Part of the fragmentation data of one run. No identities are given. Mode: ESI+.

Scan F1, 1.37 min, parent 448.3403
267.001 (64), 268.977 (31), 285.007 (31), 290.993 (18), 307.039 (6), 325.034 (6), 335.065 (19), 353.070 (24), 353.086 (12), 413.109 (100), 431.117 (7), 448.337 (67)

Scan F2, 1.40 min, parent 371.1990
59.063 (9), 73.052 (3), 83.049 (5), 95.051 (2), 147.114 (5), 159.020 (35), 166.964 (4), 211.046 (4), 215.083 (13), 250.968 (3), 267.001 (12), 268.265 (5), 268.987 (2), 341.130 (4), 355.078 (22), 371.200 (100)

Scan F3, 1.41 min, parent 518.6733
95.088 (24), 104.106 (17), 184.068 (100), 322.272 (44), 335.254 (30), 421.350 (84), 438.384 (86), 483.323 (36), 501.387 (55)

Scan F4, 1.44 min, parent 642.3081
104.106 (4), 343.195 (13), 479.192 (5), 526.262 (4), 582.281 (22), 642.306 (100)

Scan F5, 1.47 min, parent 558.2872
59.064 (1), 88.111 (1), 104.109 (2), 223.064 (3), 319.175 (2), 319.193 (10), 332.924 (2), 337.204 (1), 341.022 (2), 347.920 (2), 357.058 (2), 371.125 (3), 393.867 (3), 415.035 (4), 432.932 (3), 443.185 (4), 455.193 (8), 487.422 (2), 497.163 (2), 497.974 (1), 499.223 (14), 502.261 (19), 523.102 (2), 523.251 (2), 523.425 (8), 541.387 (2), 541.443 (2), 558.292 (100)

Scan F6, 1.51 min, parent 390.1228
149.045 (24), 150.044 (17), 167.057 (4), 190.997 (5), 192.007 (7), 207.031 (40), 208.032 (62), 210.010 (11), 223.064 (40), 224.063 (100), 225.043 (15), 226.042 (38), 249.983 (6), 266.013 (9), 267.003 (4), 267.997 (6), 281.058 (19), 282.048 (85), 291.192 (10), 297.084 (28), 298.081 (63), 299.068 (11), 300.069 (9), 356.065 (11), 372.095 (6), 390.122 (39)

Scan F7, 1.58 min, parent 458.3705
89.060 (5), 121.064 (10), 133.086 (9), 165.091 (11), 209.117 (6), 247.205 (7), 291.232 (11), 315.180 (61), 441.321 (100)

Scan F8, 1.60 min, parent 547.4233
89.061 (6), 104.107 (17), 105.112 (5), 125.001 (5), 133.086 (9), 134.090 (4), 165.089 (4), 177.111 (5), 184.072 (81), 185.075 (20), 210.121 (7), 247.209 (5), 248.208 (8), 291.232 (6), 292.236 (10), 335.256 (4), 364.294 (5), 403.229 (7), 404.236 (14), 529.349 (49), 530.374 (100), 545.633 (5)

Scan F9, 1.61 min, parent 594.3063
104.108 (5), 162.949 (1), 184.066 (2), 184.077 (6), 326.969 (1), 419.189 (3), 431.184 (8), 447.922 (2), 449.203 (5), 475.219 (3), 478.257 (15), 496.279 (3), 534.283 (15), 535.247 (3), 552.289 (2), 594.310 (100)

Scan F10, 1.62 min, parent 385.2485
59.063 (84), 202.978 (4), 264.954 (6), 280.982 (7), 385.246 (100)

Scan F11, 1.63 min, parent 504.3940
89.062 (5), 104.109 (5), 133.085 (10), 134.089 (5), 165.089 (5), 166.092 (4), 177.120 (7), 178.115 (4), 179.112 (5), 248.206 (8), 291.228 (9), 292.237 (10), 293.240 (10), 359.210 (4), 360.201 (7), 361.213 (16), 363.290 (28), 385.268 (8), 407.332 (6), 424.361 (6), 445.277 (24), 486.338 (4), 486.350 (7), 487.351 (100)

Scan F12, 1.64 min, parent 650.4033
104.108 (3), 184.076 (25), 459.245 (14), 518.321 (43), 536.952 (4), 547.154 (2), 547.172 (7), 588.297 (9), 633.447 (7), 650.408 (100)

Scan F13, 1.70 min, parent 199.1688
55.056 (7), 69.071 (8), 98.961 (24), 98.973 (69), 113.990 (28), 157.103 (4), 157.976 (100), 158.010 (29)

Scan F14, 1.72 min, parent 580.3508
104.108 (3), 119.086 (2), 124.999 (3), 184.072 (51), 464.261 (4), 522.350 (30), 580.356 (100)

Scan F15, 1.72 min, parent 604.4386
133.089 (6), 165.092 (2), 177.108 (4), 209.115 (2), 305.242 (12), 447.260 (4), 546.356 (4), 587.419 (35), 604.437 (100)

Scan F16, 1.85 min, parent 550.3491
119.085 (10), 125.002 (2), 133.064 (2), 184.073 (49), 235.147 (2), 237.163 (8), 293.156 (3), 297.134 (3), 309.136 (4), 413.195 (2), 429.927 (3), 443.159 (3), 533.287 (25), 550.346 (100)

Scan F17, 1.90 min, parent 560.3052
104.107 (6), 162.947 (7), 207.032 (6), 223.059 (8), 282.051 (7), 283.061 (2), 285.035 (7), 299.253 (7), 321.215 (10), 357.068 (28), 358.067 (10), 359.063 (33), 373.088 (3), 373.112 (8), 375.095 (5), 420.207 (8), 431.083 (6), 457.233 (23), 477.173 (3), 478.185 (3), 501.196 (6), 501.240 (28), 504.260 (4), 504.280 (3), 507.108 (3), 525.109 (18), 543.384 (25), 560.308 (100)

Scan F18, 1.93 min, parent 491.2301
165.031 (10), 183.039 (24), 211.133 (9), 229.004 (48), 239.167 (6), 319.191 (5), 335.126 (4), 379.110 (14), 429.061 (6), 431.145 (5), 431.173 (4), 435.170 (100), 491.234 (25)

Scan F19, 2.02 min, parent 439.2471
119.086 (5), 135.079 (8), 159.113 (5), 207.098 (10), 214.954 (12), 239.148 (5), 256.959 (11), 257.016 (5), 263.126 (19), 318.980 (9), 319.193 (97), 337.202 (22), 379.206 (12), 439.246 (100)

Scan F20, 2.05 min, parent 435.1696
165.030 (93), 183.038 (84), 229.003 (100), 270.938 (51), 379.104 (15)

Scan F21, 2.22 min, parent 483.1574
149.044 (22), 207.030 (15), 208.031 (18), 209.031 (28), 210.028 (17), 223.062 (42), 224.063 (51), 225.061 (86), 226.059 (50), 227.041 (20), 269.997 (21), 281.053 (28), 282.052 (61), 283.047 (56), 284.048 (85), 298.081 (25), 299.081 (35), 300.064 (26), 300.079 (45), 302.063 (23), 357.057 (18), 358.071 (44), 373.110 (15), 374.098 (69), 448.116 (23), 448.125 (22), 466.126 (100), 483.160 (18)

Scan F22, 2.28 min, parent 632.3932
59.068 (2), 60.083 (3), 102.128 (28), 184.075 (3), 355.078 (3), 375.216 (3), 450.978 (2), 489.042 (2), 519.082 (4), 563.075 (5), 591.395 (4), 615.195 (4), 615.429 (4), 615.473 (13), 632.391 (100)

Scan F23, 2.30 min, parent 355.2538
295.194 (100), 313.203 (36)

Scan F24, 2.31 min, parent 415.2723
295.195 (100), 313.204 (39), 355.213 (32), 373.225 (16)

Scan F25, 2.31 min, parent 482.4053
133.085 (9), 207.032 (38), 209.032 (17), 223.064 (36), 225.061 (41), 267.016 (10), 268.997 (10), 281.039 (10), 281.062 (15), 282.062 (18), 283.046 (24), 283.061 (10), 283.176 (88), 297.086 (18), 299.085 (29), 300.079 (11), 301.063 (17), 357.060 (13), 357.072 (16), 362.220 (9), 362.241 (9), 373.097 (21), 447.114 (32), 465.130 (48), 465.173 (10), 465.360 (45), 465.393 (16), 482.401 (100)

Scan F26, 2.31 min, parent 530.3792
281.047 (5), 341.302 (26), 417.029 (6), 471.291 (11), 471.306 (31), 530.379 (100)

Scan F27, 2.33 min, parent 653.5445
59.063 (14), 123.095 (16), 135.062 (5), 184.071 (63), 185.078 (36), 186.078 (25), 187.082 (5), 295.194 (9), 296.194 (8), 296.211 (8), 322.153 (8), 385.135 (5), 389.988 (9), 401.985 (32), 402.964 (19), 462.997 (5), 463.994 (13), 464.018 (5), 524.125 (5), 533.171 (16), 533.202 (3), 540.068 (35), 551.196 (5), 552.447 (8), 570.457 (23), 618.161 (6), 653.544 (100)

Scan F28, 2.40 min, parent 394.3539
88.116 (12), 89.062 (32), 133.086 (13), 149.025 (30), 150.024 (12), 151.101 (5), 195.122 (67), 271.981 (7), 287.053 (15), 326.283 (10), 359.262 (5), 359.294 (11), 377.271 (6), 377.324 (100), 394.359 (6)

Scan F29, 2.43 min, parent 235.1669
57.070 (12), 123.041 (5), 200.092 (11), 235.167 (100)

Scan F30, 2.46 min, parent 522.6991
184.072 (100), 487.129 (9)

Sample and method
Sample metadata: run type: pooled QC
Data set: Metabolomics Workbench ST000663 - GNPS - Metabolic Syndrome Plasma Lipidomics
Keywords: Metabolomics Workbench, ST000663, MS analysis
